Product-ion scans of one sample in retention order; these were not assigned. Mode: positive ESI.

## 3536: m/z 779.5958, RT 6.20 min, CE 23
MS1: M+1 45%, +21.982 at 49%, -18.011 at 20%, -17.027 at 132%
151.8356 <3>
167.0239 <2>
184.0733 <100>
185.0772 <4>
202.0886 <4>
258.1376 <2>
265.2478 <2>
382.4164 <2>
447.0045 <2>
473.3222 <2>
504.3444 <2>
607.2833 <2>
626.2161 <2>
779.5981 <53>

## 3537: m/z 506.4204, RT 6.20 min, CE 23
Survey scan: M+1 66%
120.8937 <87>
244.7403 <79>
244.8265 <75>
268.0221 <87>
381.6985 <100>
418.0368 <100>
456.7253 <78>

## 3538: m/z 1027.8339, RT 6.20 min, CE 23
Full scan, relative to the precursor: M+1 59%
117.0909 <100>
143.9611 <18>
175.1324 <91>
233.1749 <57>
240.1940 <20>
276.9221 <19>
291.2171 <20>
318.1980 <19>
402.6896 <19>
483.2503 <21>
982.9561 <18>
1001.6981 <21>
1003.7942 <22>

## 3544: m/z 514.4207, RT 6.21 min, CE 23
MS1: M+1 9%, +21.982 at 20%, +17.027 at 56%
133.0854 <100>
174.8305 <76>
181.0421 <75>
203.1803 <90>
266.9819 <98>
301.7858 <75>

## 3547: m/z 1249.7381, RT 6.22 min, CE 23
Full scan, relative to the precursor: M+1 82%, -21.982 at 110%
884.6039 <1>
1249.7388 <100>

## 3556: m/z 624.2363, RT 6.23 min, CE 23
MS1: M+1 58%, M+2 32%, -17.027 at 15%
70.9576 <69>
110.0829 <69>
225.9990 <84>
239.0945 <100>
267.0430 <84>
272.9106 <72>
292.3595 <74>
369.1229 <82>
404.0205 <72>
422.4736 <68>

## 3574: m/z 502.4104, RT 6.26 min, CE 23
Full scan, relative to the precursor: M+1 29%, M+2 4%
111.0498 <19>
149.0447 <32>
167.0555 <34>
199.1433 <20>
202.0900 <36>
281.0508 <39>
299.0616 <100>
344.9780 <24>
415.0367 <72>
489.4156 <45>

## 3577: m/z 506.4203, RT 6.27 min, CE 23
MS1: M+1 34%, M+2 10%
151.8037 <100>
235.9022 <96>
251.9298 <96>
487.5890 <100>

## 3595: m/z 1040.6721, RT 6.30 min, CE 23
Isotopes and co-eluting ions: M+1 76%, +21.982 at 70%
109.9198 <6>
144.8401 <5>
161.9906 <4>
182.1341 <6>
207.0117 <5>
254.9012 <6>
264.2690 <18>
315.9129 <5>
359.1451 <5>
370.2728 <5>
392.0702 <5>
506.4949 <11>
518.4920 <66>
536.5031 <100>
592.0517 <5>
698.5561 <10>
925.6455 <5>
1022.6680 <10>

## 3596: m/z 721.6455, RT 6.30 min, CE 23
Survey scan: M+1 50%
184.0733 <33>
197.0563 <1>
290.0709 <1>
380.3157 <2>
467.3606 <3>
703.5740 <2>
721.6445 <100>

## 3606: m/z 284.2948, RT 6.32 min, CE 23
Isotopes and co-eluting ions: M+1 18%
284.2946 <100>

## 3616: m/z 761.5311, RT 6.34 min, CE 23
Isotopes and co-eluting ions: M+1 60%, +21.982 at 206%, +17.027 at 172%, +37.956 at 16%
141.0039 <4>
172.0846 <4>
184.0733 <100>
185.0775 <5>
281.0514 <4>
284.0500 <4>
299.0620 <7>
300.0629 <10>
301.0600 <7>
357.0670 <7>
360.0301 <5>
361.0259 <4>
416.0365 <5>
417.0361 <6>
418.0369 <4>
430.0909 <8>
431.0871 <5>
498.3787 <5>
505.1064 <6>
506.1054 <5>
507.1023 <4>
544.1295 <4>

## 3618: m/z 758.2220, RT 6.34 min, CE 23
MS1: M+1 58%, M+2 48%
149.0451 <8>
167.0556 <10>
184.0734 <40>
221.0848 <14>
225.0429 <7>
239.0951 <16>
281.0512 <21>
295.1017 <6>
299.0617 <100>
341.0200 <10>
355.0703 <38>
359.0287 <37>
369.1247 <4>
415.0368 <34>
429.0885 <62>
433.2334 <7>
445.2330 <6>
503.1070 <51>
617.5108 <21>
697.5242 <5>
699.4583 <4>
758.2249 <6>

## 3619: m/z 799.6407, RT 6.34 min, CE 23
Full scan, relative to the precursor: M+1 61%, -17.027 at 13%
86.0966 <2>
89.0595 <2>
133.0860 <4>
184.0733 <100>
202.0656 <2>
403.2336 <3>
404.2363 <4>
515.3591 <8>
516.3604 <14>
659.5615 <2>
783.6149 <4>

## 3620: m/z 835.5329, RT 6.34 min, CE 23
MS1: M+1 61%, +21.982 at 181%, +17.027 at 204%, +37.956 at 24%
184.0735 <48>
282.7271 <9>
355.0703 <12>
356.0707 <13>
357.0682 <18>
431.0861 <17>
559.1927 <10>
575.5022 <100>
576.5037 <14>
625.8262 <10>
632.5823 <10>
672.6389 <11>
748.5007 <12>
835.5283 <14>

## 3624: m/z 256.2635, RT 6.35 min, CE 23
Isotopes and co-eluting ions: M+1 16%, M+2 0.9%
256.2634 <100>

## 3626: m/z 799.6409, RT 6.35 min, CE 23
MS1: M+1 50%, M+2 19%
133.0857 <3>
177.1117 <2>
184.0732 <100>
185.0766 <3>
277.2161 <3>
403.2331 <5>
404.2352 <4>
515.3560 <9>
516.3611 <16>
783.6172 <3>

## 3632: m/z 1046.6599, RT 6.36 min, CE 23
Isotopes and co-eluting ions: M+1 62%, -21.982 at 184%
1046.6599 <100>

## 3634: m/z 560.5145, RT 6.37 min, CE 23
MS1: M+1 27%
102.1279 <100>
136.1133 <60>
198.1635 <69>
288.7455 <64>
329.9565 <65>
334.8764 <55>
474.9962 <60>

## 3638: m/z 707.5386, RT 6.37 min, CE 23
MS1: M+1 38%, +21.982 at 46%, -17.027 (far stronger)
90.8853 <2>
104.9307 <2>
158.9885 <2>
184.0733 <100>
185.0773 <3>
189.8894 <3>
222.1393 <2>
558.9240 <2>
704.8997 <2>
707.5389 <18>

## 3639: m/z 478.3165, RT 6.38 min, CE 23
130.1020 <89>
202.8046 <86>
329.7063 <82>
369.9958 <96>
401.3613 <97>
438.2457 <100>

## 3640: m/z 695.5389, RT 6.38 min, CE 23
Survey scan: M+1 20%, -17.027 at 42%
184.0733 <100>
695.5335 <33>

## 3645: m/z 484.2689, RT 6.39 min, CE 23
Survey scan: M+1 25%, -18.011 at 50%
89.0596 <15>
90.0670 <10>
92.0930 <11>
158.8119 <13>
230.1664 <11>
370.7491 <10>
385.4242 <13>
484.2755 <100>

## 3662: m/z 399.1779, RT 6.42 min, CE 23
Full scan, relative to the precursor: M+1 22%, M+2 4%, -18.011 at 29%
57.0698 <1>
114.0297 <1>
116.1068 <1>
134.1176 <3>
290.9255 <1>
380.3524 <1>
381.3553 <2>
399.1776 <100>

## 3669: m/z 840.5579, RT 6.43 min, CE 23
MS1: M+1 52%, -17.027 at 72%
184.0733 <100>
286.6962 <18>
431.6984 <19>
495.4059 <17>
647.9866 <18>
698.8934 <22>
701.4965 <17>

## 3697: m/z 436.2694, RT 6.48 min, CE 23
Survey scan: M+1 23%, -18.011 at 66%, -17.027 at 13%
50.3005 <100>
55.1843 <69>
56.8103 <74>
66.4313 <72>
74.8697 <72>
82.6511 <88>
88.0316 <83>
119.3484 <76>
121.1881 <74>
128.5684 <75>
344.3795 <76>

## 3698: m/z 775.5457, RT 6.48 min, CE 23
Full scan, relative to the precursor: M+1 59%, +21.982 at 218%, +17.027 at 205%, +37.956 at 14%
81.9728 <3>
112.8573 <2>
184.0733 <100>
185.0769 <8>
309.2450 <3>
339.2888 <12>
349.4212 <2>
704.3832 <2>
730.6174 <3>
771.9130 <3>

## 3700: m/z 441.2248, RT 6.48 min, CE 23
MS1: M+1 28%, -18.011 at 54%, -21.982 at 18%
69.0422 <1>
69.9920 <1>
71.0542 <1>
73.9342 <1>
88.9045 <1>
90.1156 <1>
110.8667 <1>
111.8399 <1>
166.7995 <1>
285.1633 <1>
338.0963 <1>
441.2245 <100>

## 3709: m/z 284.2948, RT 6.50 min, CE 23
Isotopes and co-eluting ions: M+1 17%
284.2945 <100>

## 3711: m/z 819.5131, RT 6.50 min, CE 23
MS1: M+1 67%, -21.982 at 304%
125.0261 <1>
184.0732 <9>
270.0285 <1>
463.2183 <1>
792.3397 <1>
819.5115 <100>

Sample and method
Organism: Homo sapiens
MS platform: Thermo Orbitrap Exploris 240
Study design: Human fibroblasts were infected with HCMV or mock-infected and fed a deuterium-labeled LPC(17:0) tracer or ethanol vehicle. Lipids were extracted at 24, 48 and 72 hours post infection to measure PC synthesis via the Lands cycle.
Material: cultured fibroblast cells
Time: 48 hours post infection
Strain: HFF-hTERT fibroblasts
Treatment: mock infection
Run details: infection status: Uninfected
Title: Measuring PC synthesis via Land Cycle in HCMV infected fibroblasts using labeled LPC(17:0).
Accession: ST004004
